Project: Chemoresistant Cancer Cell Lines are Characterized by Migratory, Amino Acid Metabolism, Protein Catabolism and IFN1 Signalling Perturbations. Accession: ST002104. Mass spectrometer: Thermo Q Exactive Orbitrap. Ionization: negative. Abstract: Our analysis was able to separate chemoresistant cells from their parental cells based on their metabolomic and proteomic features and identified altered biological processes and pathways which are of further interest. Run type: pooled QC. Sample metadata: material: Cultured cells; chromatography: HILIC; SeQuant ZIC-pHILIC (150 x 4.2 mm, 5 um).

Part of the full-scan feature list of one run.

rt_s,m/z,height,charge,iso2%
975,436.8435,1.4e7,-,-
975,376.8643,8.7e6,-,-
975,323.8825,6.1e6,1,-
975,564.7894,4.7e6,-,-
975,670.7534,4.4e6,-,-
975,304.9003,4.2e6,-,-
976,224.9155,2.0e7,-,-
976,158.9438,1.6e7,-,-
976,370.8718,1.4e7,1,5
976,118.9513,4.3e6,-,-
978,100.9853,5.2e7,-,-
981,145.0140,1.1e7,1,-
982,89.0243,7.1e6,-,-
995,214.8323,6.5e6,-,-
998,154.9959,4.6e6,1,-
998,96.9694,7.0e6,-,-
999,133.0140,2.1e8,1,1
999,115.0034,1.4e7,1,-
1000,212.8343,5.4e6,-,-
1001,587.0284,4.3e6,1,7
1002,565.0465,8.4e6,1,5
1002,96.9694,6.3e6,-,-
1004,89.0242,7.9e6,-,-
1008,89.0242,7.9e6,-,-
1009,223.7979,2.2e7,-,-
1009,221.8001,1.4e7,-,-
1009,225.7955,1.2e7,-,-
1009,312.7306,6.1e6,-,-
1009,96.9694,5.3e6,-,-
1009,314.7283,4.8e6,-,-
1017,221.0598,6.5e6,1,5
1030,303.0829,2.9e7,1,2
1030,285.0724,4.6e6,1,-
1036,179.0558,5.0e7,1,1
1038,611.1434,1.5e7,-,-
1038,305.0684,6.0e6,2,-
1041,612.1461,4.2e6,1,-
1048,89.0242,7.4e6,-,-
1057,89.0242,7.3e6,-,-
1061,89.0242,6.7e6,-,-
1064,89.0242,7.3e6,-,-
1074,220.8868,4.2e6,-,-
1076,95.9855,4.8e6,-,-
1085,89.0242,6.5e6,-,-
1092,336.8169,7.5e6,-,-
1093,154.9152,6.2e6,-,-
1094,116.9593,3.2e7,1,-
1094,198.9050,1.3e7,-,-
1097,160.9491,3.8e7,-,-
1097,95.9855,6.2e6,1,9
1097,436.7727,4.2e6,-,-
1097,398.8169,4.1e6,-,-
1097,216.9154,4.0e6,-,-
1098,236.8607,2.6e7,1,23
1098,139.9753,1.2e7,-,-
1098,298.8610,6.3e6,-,-
1099,260.9052,6.6e6,-,-
1103,89.0245,5.3e6,-,-
1105,207.8297,1.4e7,-,-
1125,95.9855,4.3e6,-,-
1126,89.0242,6.3e6,-,-
1127,191.0194,5.0e7,1,2
1127,205.8319,3.4e7,-,-
1127,203.8340,2.8e7,-,-
1127,294.7645,1.5e7,-,-
1127,173.0088,1.2e7,1,2
1127,296.7624,9.4e6,1,-
1127,292.7667,9.0e6,1,-
1127,116.8993,5.8e6,-,-
1128,96.9598,1.8e7,-,-
1129,134.9157,1.3e7,-,-
1129,190.8822,5.4e6,-,-
1148,89.0242,6.0e6,-,-
1149,114.9015,7.9e6,-,-
1157,232.7635,8.8e6,-,-
1157,234.7611,6.3e6,-,-
1157,230.7659,4.8e6,-,-
1178,89.0242,5.5e6,-,-
1180,579.0258,4.9e6,1,6
1187,89.0242,5.2e6,-,-
1211,191.0194,2.0e7,1,-
1211,89.0242,5.3e6,-,-
1213,302.0512,1.6e7,1,3
1214,320.0615,1.1e8,1,3
1214,159.5273,8.6e6,2,-
1214,641.1305,7.1e6,1,7
1230,89.0242,4.9e6,-,-
1241,89.0242,4.9e6,-,-
1246,89.0242,5.1e6,-,-
1252,89.0242,5.4e6,-,-
1256,89.0242,5.0e6,-,-
1268,89.0242,4.9e6,-,-
1275,89.0242,5.1e6,-,-
1288,89.0242,4.8e6,-,-
1311,89.0242,4.9e6,-,-
1312,145.0980,2.0e7,1,-
1336,89.0242,4.6e6,-,-
1340,89.0242,4.2e6,-,-
1351,89.0242,4.1e6,-,-
1377,89.0242,4.1e6,-,-
